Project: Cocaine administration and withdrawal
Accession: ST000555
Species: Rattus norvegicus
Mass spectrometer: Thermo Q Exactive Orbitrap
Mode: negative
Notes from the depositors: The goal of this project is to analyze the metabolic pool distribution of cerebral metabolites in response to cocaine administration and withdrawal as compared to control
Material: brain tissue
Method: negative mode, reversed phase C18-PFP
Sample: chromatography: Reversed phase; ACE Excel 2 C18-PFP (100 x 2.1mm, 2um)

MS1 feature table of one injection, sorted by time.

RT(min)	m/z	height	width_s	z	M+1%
5.87	601.2	5.8e3	3	-	-
5.88	638.9	3.2e4	3	-	-
5.88	606.0	2.8e4	2	-	-
5.88	356.6	2.7e4	4	-	-
5.88	918.3	2.5e4	4	-	-
5.88	657.3	2.2e4	10	-	-
5.88	628.2	1.3e4	2	-	-
5.88	609.0	1.3e4	7	-	-
5.88	871.4	1.2e4	8	-	-
5.88	971.4	1.2e4	8	-	-
5.88	688.8	1.1e4	5	-	-
5.88	804.5	1.0e4	8	-	-
5.88	775.6	1.0e4	9	-	-
5.88	948.0	1.0e4	7	-	-
5.88	977.7	1.0e4	4	-	-
5.88	845.7	1.0e4	2	-	-
5.88	885.3	9.5e3	5	-	-
5.88	997.6	8.8e3	2	-	-
5.88	354.6	7.9e3	5	-	-
5.88	780.1	6.6e3	4	-	-
5.88	853.5	6.4e3	4	-	-
5.89	954.1	2.3e4	2	-	-
5.89	924.2	2.0e4	5	-	-
5.89	620.0	1.8e4	3	-	-
5.89	633.7	1.6e4	18	-	-
5.89	872.2	1.4e4	4	-	-
5.89	567.4	1.3e4	3	-	-
5.89	603.7	1.2e4	3	-	-
5.89	696.5	1.1e4	4	-	-
5.89	672.6	1.1e4	5	-	-
5.89	956.8	9.2e3	4	-	-
5.89	755.8	8.3e3	3	-	-
5.89	700.8	8.0e3	6	-	-
5.89	545.3	7.7e3	3	-	-
5.89	537.5	6.7e3	4	-	-
5.89	250.7	6.4e3	3	-	-
5.89	636.8	6.1e3	3	-	-
5.89	679.2	6.0e3	3	-	-
5.89	368.4	3.5e4	5	1	40
5.89	325.2	2.8e4	3	-	-
